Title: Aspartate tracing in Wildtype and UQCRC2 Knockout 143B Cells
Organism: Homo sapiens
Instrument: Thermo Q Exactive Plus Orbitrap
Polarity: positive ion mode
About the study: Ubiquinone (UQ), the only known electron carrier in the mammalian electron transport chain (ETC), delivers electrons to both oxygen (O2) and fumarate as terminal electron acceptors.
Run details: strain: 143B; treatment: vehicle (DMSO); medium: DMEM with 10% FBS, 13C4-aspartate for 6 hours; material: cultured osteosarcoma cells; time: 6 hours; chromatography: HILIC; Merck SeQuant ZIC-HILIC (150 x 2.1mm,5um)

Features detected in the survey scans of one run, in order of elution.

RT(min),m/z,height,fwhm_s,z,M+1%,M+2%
5.82,174.014,7.5e4,19,-,-,-
5.82,267.108,6.2e4,12,-,-,-
5.82,118.128,5.2e4,14,-,-,-
5.82,432.164,5.1e4,9,-,-,-
5.82,222.148,4.8e4,22,-,-,-
5.82,261.121,4.6e4,17,-,-,-
5.82,174.149,3.9e4,12,-,-,-
5.82,118.069,3.9e4,20,-,-,-
5.84,141.066,2.7e5,17,-,-,-
5.84,183.185,2.1e5,12,-,-,-
5.84,101.116,1.5e5,197,-,-,-
5.84,248.149,1.4e5,20,-,-,-
5.84,168.123,5.8e4,51,-,-,-
5.84,268.139,5.5e4,46,-,-,-
5.84,212.164,4.7e4,45,-,-,-
5.84,82.066,4.7e4,13,-,-,-
5.84,189.067,4.6e4,14,-,-,-
5.84,432.279,4.2e4,39,-,-,-
5.84,103.054,3.9e4,9,-,-,-
5.84,242.175,3.8e4,6,-,-,-
5.84,323.052,3.7e4,9,-,-,-
5.87,243.185,2.9e5,12,-,-,-
5.87,120.091,1.5e5,12,-,-,-
5.87,164.092,1.0e5,19,-,-,-
5.87,417.065,7.2e4,19,-,-,-
5.87,371.192,6.4e4,17,-,-,-
5.87,119.069,5.4e4,19,-,-,-
5.87,139.112,5.2e4,141,-,-,-
5.87,109.076,4.2e4,13,-,-,-
5.87,109.065,4.1e4,14,-,-,-
5.89,87.027,3.1e5,16,-,-,-
5.89,159.092,2.7e5,20,-,-,-
5.89,115.054,8.6e4,26,-,-,-
5.89,85.011,7.8e4,14,-,-,-
5.89,134.031,7.6e4,14,-,-,-
5.89,167.107,5.5e4,149,-,-,-
5.89,143.073,5.2e4,14,-,-,-
5.89,213.112,4.8e4,38,-,-,-
5.89,215.128,4.5e4,16,-,-,-
5.92,132.081,2.4e5,17,-,-,-
5.92,227.079,1.7e5,13,-,-,-
5.92,170.060,1.4e5,17,-,-,-
5.92,243.053,1.1e5,17,-,-,-
5.92,151.056,8.1e4,17,-,-,-
5.92,117.057,4.9e4,9,-,-,-
5.92,183.095,4.4e4,44,-,-,-
5.92,82.021,3.8e4,16,-,-,-
5.94,89.060,2.6e5,308,-,-,-
5.94,79.025,1.2e5,9,-,-,-
5.94,194.022,8.2e4,22,-,-,-
5.94,188.062,7.3e4,13,-,-,-
5.94,188.079,7.0e4,9,-,-,-
5.94,226.180,3.9e4,17,-,-,-
5.94,143.118,3.8e4,7,-,-,-
5.94,141.102,3.1e4,10,-,-,-
5.96,144.081,3.5e5,20,1,13,-
5.96,249.061,1.5e5,16,-,-,-
5.96,166.107,6.9e4,26,-,-,-
5.96,190.077,5.5e4,10,-,-,-
5.96,161.132,5.2e4,135,-,-,-
5.96,760.218,5.0e4,80,-,-,-
5.96,209.154,4.8e4,55,-,-,-
5.96,304.190,4.3e4,10,-,-,-
5.99,119.086,4.0e5,26,-,-,-
5.99,211.069,2.3e5,15,-,-,-
5.99,213.054,6.3e4,12,-,-,-
5.99,212.081,6.1e4,20,-,-,-
5.99,160.075,4.7e4,14,-,-,-
5.99,335.279,4.7e4,38,-,-,-
5.99,198.128,4.6e4,48,-,-,-
5.99,98.060,3.8e4,15,-,-,-
5.99,210.112,3.6e4,36,-,-,-
6.01,172.060,3.0e5,15,-,-,-
6.01,129.066,1.1e5,20,-,-,-
6.01,246.108,7.9e4,12,-,-,-
6.01,73.029,7.0e4,125,-,-,-
6.01,256.175,4.9e4,45,-,-,-
6.01,134.117,4.4e4,28,-,-,-
6.01,129.070,4.2e4,35,-,-,-
6.01,255.231,3.7e4,17,-,-,-
6.01,227.043,3.4e4,10,-,-,-
6.01,385.255,3.4e4,10,-,-,-
6.01,162.112,3.3e4,12,-,-,-
6.04,84.045,2.8e5,42,-,-,-
6.04,268.092,5.2e4,12,-,-,-
6.04,171.143,4.7e4,9,-,-,-
6.04,262.073,4.6e4,9,-,-,-
6.04,173.156,4.1e4,6,-,-,-
6.06,178.086,1.2e5,15,-,-,-
6.06,147.055,4.7e4,33,-,-,-
6.09,138.055,1.7e5,22,-,-,-
6.09,124.041,8.0e4,22,-,-,-
6.09,282.119,7.8e4,19,-,-,-
6.09,200.164,6.2e4,158,-,-,-
6.09,516.425,6.1e4,61,-,-,-
6.09,227.063,4.7e4,15,-,-,-
6.09,143.081,4.4e4,16,-,-,-
6.09,304.175,3.8e4,49,-,-,-
6.09,99.056,3.3e4,12,-,-,-
6.11,270.214,5.8e4,139,-,-,-
6.11,157.133,5.3e4,58,-,-,-
6.11,127.123,4.1e4,13,-,-,-
6.11,295.226,3.1e4,13,-,-,-
6.11,663.453,2.8e4,7,-,-,-
6.13,133.105,3.7e5,6,-,-,-
6.13,114.066,3.3e5,9,-,-,-
6.13,112.087,1.8e5,100,-,-,-
6.13,170.081,1.6e5,4,-,-,-
6.13,186.124,1.4e5,195,-,-,-
6.13,170.117,1.2e5,31,-,-,-
6.13,202.107,1.0e5,7,-,-,-
6.13,150.112,6.7e4,103,-,-,-
6.13,205.082,5.1e4,9,-,-,-
6.13,148.076,4.7e4,19,-,-,-
6.13,199.096,4.2e4,16,-,-,-
6.13,252.144,4.2e4,17,-,-,-
6.13,267.143,4.1e4,22,-,-,-
6.13,214.180,4.1e4,26,-,-,-
6.13,125.096,3.7e4,12,-,-,-
6.13,197.117,3.3e4,13,-,-,-
6.13,198.149,3.3e4,20,-,-,-
6.16,172.133,9.2e4,207,-,-,-
6.16,185.128,4.1e4,28,-,-,-
6.16,119.016,3.9e4,10,-,-,-
6.16,176.093,3.6e4,20,-,-,-
6.16,206.154,3.4e4,19,-,-,-
6.16,137.025,3.4e4,10,-,-,-
6.16,207.138,3.0e4,19,-,-,-
6.18,258.108,2.2e5,17,-,-,-
6.18,389.345,8.4e4,248,-,-,-
6.18,192.024,7.7e4,19,-,-,-
6.18,205.118,7.3e4,15,-,-,-
6.18,176.037,6.6e4,33,-,-,-
6.18,229.235,5.3e4,120,-,-,-
6.18,280.090,4.8e4,12,-,-,-
6.18,151.086,4.4e4,44,-,-,-
6.18,228.098,3.8e4,10,-,-,-
6.18,164.128,3.5e4,20,-,-,-
6.18,200.128,3.1e4,7,-,-,-
6.18,270.242,3.1e4,13,-,-,-
6.21,119.086,3.8e5,17,-,-,-
6.21,128.954,1.0e5,19,-,-,-
6.21,121.040,9.2e4,17,-,-,-
6.21,148.060,3.9e4,13,-,-,-
6.21,105.954,3.7e4,13,-,-,-
6.21,177.127,3.6e4,9,-,-,-
6.23,112.051,1.6e5,17,-,-,-
6.23,204.134,5.3e4,15,-,-,-
6.23,144.927,4.8e4,17,-,-,-
6.23,158.027,3.9e4,10,-,-,-
6.23,97.040,3.8e4,17,-,-,-
6.23,393.297,3.7e4,32,-,-,-
6.23,196.118,3.6e4,16,-,-,-
6.23,79.029,3.1e4,17,-,-,-
6.26,183.185,2.8e5,9,-,-,-
6.26,229.170,1.5e5,6,-,-,-
6.26,324.216,5.8e4,38,-,-,-
6.26,295.129,5.5e4,19,-,-,-
6.26,249.185,4.6e4,15,-,-,-
6.26,274.057,4.1e4,16,-,-,-
6.26,198.112,3.9e4,12,-,-,-
6.26,276.119,3.7e4,10,-,-,-
6.26,155.070,3.4e4,12,-,-,-
6.26,96.064,2.9e4,12,-,-,-
6.26,223.096,2.8e4,16,-,-,-
6.28,212.033,5.7e4,22,-,-,-
6.28,137.096,5.4e4,126,-,-,-
6.28,612.181,4.0e4,23,-,-,-
6.28,122.097,3.9e4,28,-,-,-
6.30,124.041,8.1e4,36,-,-,-
6.30,88.073,6.3e4,57,-,-,-
6.30,312.362,4.0e4,12,-,-,-
6.30,429.278,3.4e4,19,-,-,-
6.30,405.199,3.1e4,7,-,-,-
6.30,127.112,3.0e4,6,-,-,-
6.30,286.958,3.0e4,17,-,-,-
6.33,203.139,3.6e5,15,1,10,-
6.33,261.144,1.2e5,29,-,-,-
6.33,275.091,9.6e4,22,-,-,-
6.33,158.117,6.6e4,61,-,-,-
6.33,115.076,3.5e4,10,-,-,-
6.35,215.158,7.5e4,19,-,-,-
6.35,134.081,3.1e4,10,-,-,-
6.38,75.100,4.1e5,19,-,-,-
6.38,187.108,3.8e5,22,1,11,-
6.38,148.097,2.6e5,16,-,-,-
6.38,182.048,1.0e5,17,-,-,-
6.38,157.061,7.5e4,13,-,-,-
6.38,213.112,4.1e4,29,-,-,-
6.38,226.180,3.9e4,9,-,-,-
6.38,212.116,2.9e4,9,-,-,-
6.38,522.596,2.9e4,10,-,-,-
6.40,216.123,4.7e4,33,-,-,-
6.40,304.190,3.7e4,23,-,-,-
6.40,227.154,3.6e4,30,-,-,-
6.42,157.079,2.6e5,7,-,-,-
6.42,130.123,9.6e4,210,-,-,-
6.42,127.123,5.7e4,32,-,-,-
6.42,223.169,4.8e4,103,-,-,-
6.42,137.071,4.1e4,93,-,-,-
